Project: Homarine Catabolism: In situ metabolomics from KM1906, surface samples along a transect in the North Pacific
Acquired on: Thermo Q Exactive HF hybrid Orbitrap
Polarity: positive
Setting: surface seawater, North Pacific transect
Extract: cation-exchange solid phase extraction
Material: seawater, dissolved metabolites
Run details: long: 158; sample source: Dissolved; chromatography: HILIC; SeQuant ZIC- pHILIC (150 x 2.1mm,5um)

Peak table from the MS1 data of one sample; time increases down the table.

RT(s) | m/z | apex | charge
826 | 442.912 | 1.9e4 | -
826 | 249.185 | 1.8e4 | -
826 | 353.936 | 1.6e4 | -
826 | 93.070 | 1.6e4 | -
827 | 268.946 | 8.9e4 | -
827 | 470.940 | 8.5e4 | 1
827 | 602.881 | 4.4e4 | -
827 | 286.957 | 3.5e4 | -
827 | 308.939 | 3.5e4 | -
827 | 390.964 | 2.9e4 | -
827 | 392.960 | 2.7e4 | -
827 | 170.154 | 2.2e4 | -
827 | 229.199 | 1.6e4 | -
827 | 365.105 | 1.6e4 | -
827 | 624.862 | 1.6e4 | -
828 | 524.904 | 4.7e4 | 1
828 | 542.914 | 3.6e4 | -
828 | 309.973 | 3.2e4 | -
828 | 319.107 | 2.5e4 | -
828 | 414.929 | 1.7e4 | -
828 | 182.027 | 1.6e4 | -
829 | 420.929 | 2.2e4 | -
829 | 444.003 | 1.9e4 | -
830 | 465.985 | 4.1e4 | -
831 | 364.935 | 2.3e4 | -
831 | 362.928 | 1.8e4 | -
832 | 270.041 | 4.6e4 | -
832 | 680.858 | 1.8e4 | -
832 | 288.289 | 1.6e4 | -
833 | 288.994 | 2.4e4 | -
833 | 357.098 | 1.9e4 | -
834 | 318.938 | 5.6e4 | -
834 | 284.294 | 2.2e4 | -
834 | 596.878 | 1.7e4 | -
835 | 313.983 | 3.6e4 | -
836 | 469.938 | 5.7e4 | -
836 | 186.952 | 2.4e4 | -
836 | 477.869 | 2.0e4 | -
837 | 473.897 | 2.6e4 | -
837 | 440.906 | 2.3e4 | -
837 | 482.836 | 2.0e4 | -
837 | 435.950 | 1.8e4 | -
837 | 600.849 | 1.8e4 | -
837 | 444.895 | 1.7e4 | -
839 | 547.915 | 1.9e4 | -
839 | 244.933 | 1.7e4 | -
839 | 480.860 | 1.7e4 | -
840 | 202.143 | 1.8e4 | -
841 | 164.930 | 2.4e4 | -
841 | 277.098 | 1.9e4 | -
841 | 136.062 | 1.9e4 | -
841 | 574.853 | 1.7e4 | -
841 | 383.876 | 1.6e4 | -
842 | 85.051 | 4.5e4 | -
842 | 159.022 | 2.2e4 | -
842 | 124.039 | 1.9e4 | -
843 | 96.081 | 1.0e5 | -
843 | 77.039 | 4.1e4 | -
843 | 96.056 | 3.8e4 | -
843 | 230.916 | 2.1e4 | -
843 | 70.041 | 1.8e4 | -
843 | 139.075 | 1.8e4 | -
843 | 130.065 | 1.7e4 | -
843 | 142.086 | 1.6e4 | -
844 | 156.948 | 7.1e4 | -
844 | 107.061 | 1.8e4 | -
844 | 212.212 | 1.6e4 | -
845 | 230.248 | 1.8e4 | -
845 | 136.112 | 1.6e4 | -
846 | 134.966 | 7.4e4 | -
846 | 196.941 | 2.2e4 | -
846 | 208.934 | 1.9e4 | -
846 | 97.084 | 1.6e4 | -
846 | 214.984 | 1.6e4 | -
846 | 135.066 | 1.6e4 | -
848 | 378.905 | 5.1e4 | -
848 | 276.897 | 2.8e4 | -
849 | 420.877 | 4.7e4 | -
849 | 300.928 | 3.4e4 | -
849 | 520.837 | 2.6e4 | -
849 | 576.832 | 2.4e4 | -
849 | 239.922 | 2.3e4 | -
849 | 451.927 | 2.1e4 | -
849 | 227.257 | 1.9e4 | -
850 | 131.118 | 6.5e4 | -
850 | 498.855 | 5.7e4 | -
850 | 184.949 | 4.5e4 | -
850 | 204.913 | 3.8e4 | -
850 | 240.956 | 3.7e4 | -
850 | 180.894 | 3.3e4 | -
850 | 520.355 | 2.7e4 | -
850 | 342.900 | 2.6e4 | -
850 | 338.885 | 2.1e4 | -
850 | 166.050 | 1.8e4 | -
850 | 166.916 | 1.7e4 | -
850 | 205.947 | 1.7e4 | -
850 | 66.034 | 1.6e4 | -
850 | 618.804 | 2.4e4 | -
850 | 306.851 | 2.1e4 | -
850 | 354.051 | 2.0e4 | -
851 | 295.973 | 1.9e4 | -
851 | 224.979 | 1.7e4 | -
851 | 315.300 | 1.7e4 | -
852 | 284.870 | 6.7e4 | -
852 | 264.884 | 3.2e4 | -
852 | 417.847 | 1.9e4 | -
852 | 493.900 | 1.8e4 | -
852 | 340.348 | 1.8e4 | -
852 | 455.859 | 1.6e4 | -
853 | 144.934 | 2.9e4 | -
853 | 460.815 | 2.4e4 | -
853 | 502.787 | 2.1e4 | -
853 | 127.112 | 1.6e4 | -
853 | 288.289 | 1.6e4 | -
854 | 382.837 | 9.6e4 | -
854 | 166.014 | 4.4e4 | -
854 | 278.862 | 3.9e4 | -
854 | 486.859 | 2.3e4 | -
854 | 402.867 | 2.2e4 | -
854 | 259.928 | 2.1e4 | -
854 | 176.961 | 2.0e4 | -
854 | 335.910 | 1.9e4 | -
854 | 281.008 | 1.8e4 | -
854 | 228.105 | 1.8e4 | -
854 | 121.101 | 1.8e4 | -
854 | 111.044 | 1.7e4 | -
854 | 212.212 | 1.6e4 | -
854 | 447.347 | 1.6e4 | -
854 | 158.096 | 1.6e4 | -
855 | 612.824 | 2.0e4 | -
855 | 261.143 | 1.7e4 | -
855 | 229.199 | 1.6e4 | -
855 | 243.207 | 1.6e4 | -
855 | 215.961 | 1.6e4 | -
855 | 139.050 | 1.6e4 | -
856 | 372.926 | 7.1e4 | -
856 | 607.869 | 3.3e4 | -
856 | 207.017 | 2.3e4 | -
856 | 360.180 | 1.7e4 | -
856 | 560.942 | 1.6e4 | -
857 | 602.914 | 6.9e4 | -
857 | 722.864 | 3.0e4 | -
857 | 251.985 | 2.5e4 | -
857 | 210.196 | 2.5e4 | -
857 | 714.949 | 2.3e4 | -
857 | 117.102 | 2.1e4 | -
857 | 375.929 | 2.1e4 | -
857 | 157.122 | 1.9e4 | -
857 | 195.088 | 1.9e4 | -
857 | 243.991 | 1.9e4 | -
857 | 371.865 | 1.8e4 | -
857 | 407.936 | 1.6e4 | -
858 | 211.005 | 2.6e4 | -
858 | 599.955 | 2.4e4 | -
858 | 601.852 | 2.2e4 | -
858 | 412.891 | 2.1e4 | -
859 | 193.002 | 2.7e4 | -
859 | 330.954 | 1.9e4 | -
859 | 440.993 | 1.8e4 | -
859 | 227.200 | 1.6e4 | -
860 | 597.959 | 1.0e5 | -
860 | 482.965 | 9.4e4 | -
860 | 827.946 | 3.5e4 | -
860 | 135.024 | 2.5e4 | -
860 | 480.005 | 2.2e4 | -
861 | 363.015 | 1.1e5 | -
861 | 367.971 | 1.0e5 | -
861 | 712.953 | 8.4e4 | -
861 | 707.997 | 6.7e4 | -
861 | 251.991 | 6.4e4 | -
861 | 487.920 | 5.6e4 | -
861 | 445.948 | 2.5e4 | -
861 | 261.942 | 2.3e4 | -
861 | 325.999 | 1.9e4 | -
862 | 230.995 | 7.8e4 | -
862 | 60.058 | 5.8e4 | -
862 | 717.908 | 4.6e4 | -
862 | 77.039 | 3.5e4 | -
862 | 250.017 | 3.0e4 | -
862 | 366.909 | 2.9e4 | -
862 | 481.903 | 2.8e4 | -
862 | 161.059 | 2.2e4 | -
862 | 169.086 | 2.0e4 | -
862 | 119.086 | 1.7e4 | -
862 | 153.127 | 1.6e4 | -
863 | 98.985 | 3.1e4 | -
863 | 594.999 | 2.6e4 | -
863 | 675.936 | 2.0e4 | -
863 | 369.966 | 1.7e4 | -
863 | 194.997 | 1.6e4 | -
864 | 593.003 | 1.0e5 | -
864 | 478.009 | 9.2e4 | -
864 | 822.991 | 2.5e4 | -
864 | 596.897 | 1.9e4 | -
864 | 719.904 | 1.7e4 | -
865 | 139.988 | 3.8e4 | -
865 | 832.902 | 2.3e4 | -
865 | 709.994 | 1.9e4 | -
865 | 484.961 | 2.0e4 | -
865 | 136.062 | 1.8e4 | -
866 | 254.973 | 2.0e4 | -
867 | 179.010 | 4.7e4 | -
867 | 174.112 | 2.3e4 | -
867 | 111.117 | 1.7e4 | -
868 | 235.950 | 6.2e4 | -
868 | 492.876 | 3.4e4 | -
868 | 333.968 | 2.0e4 | -
868 | 497.831 | 1.8e4 | -
868 | 680.891 | 1.7e4 | -
869 | 292.942 | 2.5e4 | -
869 | 405.913 | 2.4e4 | -
869 | 380.885 | 1.8e4 | -
869 | 455.859 | 1.7e4 | -
870 | 115.123 | 1.1e5 | -
870 | 382.837 | 8.7e4 | -
870 | 240.906 | 6.1e4 | -
870 | 285.963 | 5.0e4 | -
870 | 377.881 | 4.7e4 | -
870 | 373.950 | 3.5e4 | -
870 | 338.924 | 2.4e4 | -
870 | 241.003 | 2.0e4 | -
870 | 460.814 | 1.9e4 | -
871 | 340.865 | 5.0e4 | -
871 | 264.884 | 3.5e4 | -
871 | 297.897 | 2.6e4 | -
871 | 502.787 | 2.3e4 | -
871 | 244.024 | 2.1e4 | -
871 | 172.097 | 1.8e4 | -
871 | 303.914 | 1.6e4 | -
872 | 284.870 | 6.0e4 | -
872 | 260.001 | 6.0e4 | -
872 | 240.956 | 4.1e4 | -
872 | 178.986 | 2.5e4 | -
872 | 180.894 | 2.4e4 | -
872 | 295.973 | 2.3e4 | -
872 | 618.804 | 2.3e4 | -
872 | 319.879 | 1.7e4 | -
872 | 451.927 | 1.6e4 | -
873 | 498.855 | 5.0e4 | 1
873 | 378.905 | 4.7e4 | -
873 | 158.912 | 3.5e4 | -
873 | 218.974 | 3.3e4 | -
873 | 342.900 | 2.9e4 | -
873 | 223.945 | 1.9e4 | -
873 | 306.851 | 1.7e4 | -
874 | 204.913 | 5.5e4 | -
874 | 300.928 | 3.6e4 | -
874 | 239.922 | 3.3e4 | -
874 | 224.979 | 2.5e4 | -
874 | 214.984 | 1.8e4 | -
875 | 420.877 | 5.1e4 | -
875 | 576.832 | 2.1e4 | -
875 | 520.837 | 2.1e4 | -
875 | 442.859 | 1.9e4 | -
876 | 338.885 | 2.4e4 | -
876 | 186.952 | 2.1e4 | -
876 | 200.968 | 1.7e4 | -
876 | 153.127 | 1.7e4 | -
878 | 360.867 | 1.7e4 | -
879 | 105.043 | 3.0e4 | -
879 | 156.991 | 2.6e4 | -
879 | 357.098 | 1.8e4 | -
883 | 89.108 | 5.4e4 | -
883 | 313.996 | 3.5e4 | -
883 | 268.249 | 2.1e4 | -
883 | 209.153 | 1.6e4 | -
883 | 157.086 | 1.6e4 | -
884 | 208.934 | 1.8e4 | -
884 | 81.070 | 1.6e4 | -
885 | 660.815 | 1.6e4 | -
889 | 97.084 | 1.8e4 | -
894 | 120.056 | 5.8e4 | -
894 | 86.097 | 2.8e4 | -
894 | 144.081 | 2.4e4 | -
894 | 105.070 | 2.2e4 | -
894 | 151.096 | 1.9e4 | -
895 | 95.061 | 1.0e5 | -
895 | 97.040 | 7.7e4 | -
895 | 85.051 | 5.6e4 | -
895 | 107.061 | 3.1e4 | -
895 | 113.046 | 3.0e4 | -
895 | 272.143 | 2.2e4 | -
895 | 129.077 | 2.1e4 | -
895 | 97.051 | 2.1e4 | -
895 | 152.128 | 2.1e4 | -
895 | 416.373 | 1.7e4 | -
895 | 126.077 | 1.7e4 | -
895 | 82.066 | 1.7e4 | -
895 | 134.096 | 1.6e4 | -
895 | 135.066 | 1.6e4 | -
896 | 278.903 | 7.8e4 | -
896 | 96.056 | 5.4e4 | -
896 | 70.041 | 2.3e4 | -
896 | 106.065 | 2.0e4 | -
896 | 186.185 | 2.0e4 | -
896 | 108.045 | 1.9e4 | -
896 | 214.984 | 1.7e4 | -
896 | 556.842 | 1.7e4 | -
897 | 294.951 | 5.1e4 | -
897 | 298.902 | 1.8e4 | -
897 | 480.859 | 1.7e4 | -
897 | 157.122 | 1.6e4 | -
897 | 369.135 | 1.6e4 | -
898 | 218.936 | 5.6e4 | -
898 | 478.865 | 5.3e4 | -
898 | 234.918 | 5.1e4 | -
898 | 69.045 | 4.0e4 | -
898 | 123.055 | 3.4e4 | -
898 | 227.256 | 2.0e4 | -
899 | 277.098 | 2.1e4 | -
899 | 215.164 | 1.6e4 | -
900 | 124.039 | 1.9e4 | -
900 | 477.869 | 1.8e4 | -
900 | 139.050 | 1.8e4 | -
901 | 456.883 | 2.9e4 | -
901 | 150.091 | 1.8e4 | -
901 | 107.967 | 1.6e4 | -
902 | 115.123 | 1.1e5 | -
902 | 474.893 | 9.8e4 | -
902 | 335.978 | 2.4e4 | -
902 | 108.045 | 2.3e4 | -
902 | 220.925 | 4.1e4 | -
902 | 356.880 | 4.0e4 | -
902 | 381.880 | 2.6e4 | -
902 | 230.175 | 1.7e4 | -
903 | 234.077 | 8.7e4 | -
903 | 93.045 | 2.0e4 | -
904 | 77.039 | 3.7e4 | -
904 | 383.876 | 1.7e4 | -
905 | 451.927 | 1.7e4 | -
905 | 228.105 | 1.6e4 | -
905 | 364.866 | 1.6e4 | -
907 | 186.149 | 1.9e4 | -
907 | 384.403 | 1.7e4 | -
907 | 288.289 | 1.7e4 | -
908 | 476.891 | 2.5e4 | -
908 | 136.062 | 1.9e4 | -
908 | 170.154 | 1.7e4 | -
908 | 268.249 | 1.6e4 | -
909 | 238.034 | 6.3e4 | 1
909 | 261.121 | 2.6e4 | -
909 | 502.881 | 2.1e4 | -
909 | 179.064 | 1.8e4 | -
910 | 142.086 | 1.6e4 | -
915 | 178.122 | 1.9e4 | -
915 | 338.870 | 1.7e4 | -
915 | 164.107 | 1.7e4 | -
916 | 126.091 | 1.6e4 | -
917 | 136.076 | 1.6e4 | -
917 | 357.098 | 1.6e4 | -
918 | 77.039 | 4.1e4 | -
918 | 240.884 | 1.7e4 | -
921 | 129.091 | 1.6e4 | -
922 | 89.060 | 1.7e4 | -
922 | 460.854 | 1.6e4 | -
925 | 579.866 | 1.7e4 | -
932 | 107.061 | 1.8e4 | -
933 | 159.022 | 1.7e4 | -
933 | 137.057 | 1.6e4 | -
936 | 139.123 | 9.8e4 | -
936 | 382.130 | 2.1e4 | -
937 | 277.098 | 1.8e4 | -
937 | 577.870 | 1.7e4 | -
937 | 317.942 | 1.6e4 | -
938 | 521.875 | 1.8e4 | -
938 | 404.859 | 1.7e4 | -
940 | 188.128 | 2.1e4 | -
941 | 322.910 | 9.7e4 | -
941 | 601.849 | 1.6e4 | -
942 | 162.907 | 2.7e4 | -
942 | 440.906 | 2.6e4 | -
943 | 166.064 | 2.2e4 | -
943 | 186.149 | 1.9e4 | -
943 | 124.040 | 1.7e4 | -
943 | 382.130 | 1.6e4 | -
944 | 86.061 | 9.7e4 | -
944 | 502.881 | 2.2e4 | -
946 | 313.983 | 4.9e4 | -
946 | 210.196 | 1.7e4 | -
946 | 354.051 | 1.6e4 | -
947 | 127.087 | 1.6e4 | -
947 | 100.112 | 9.8e4 | -
947 | 583.838 | 1.7e4 | -
948 | 135.066 | 1.7e4 | -
950 | 82.053 | 1.6e4 | -
951 | 77.039 | 3.8e4 | -
952 | 656.845 | 2.6e4 | -
952 | 470.938 | 2.5e4 | -
952 | 121.101 | 1.7e4 | -
952 | 595.881 | 1.7e4 | -
952 | 660.816 | 1.6e4 | -
953 | 390.964 | 4.9e4 | -
953 | 475.893 | 3.2e4 | -
954 | 457.879 | 2.7e4 | -
954 | 704.822 | 1.8e4 | -
955 | 469.938 | 7.5e4 | -
956 | 674.855 | 1.6e4 | -
957 | 392.960 | 5.0e4 | -
957 | 176.093 | 2.0e4 | -
957 | 517.904 | 1.9e4 | -
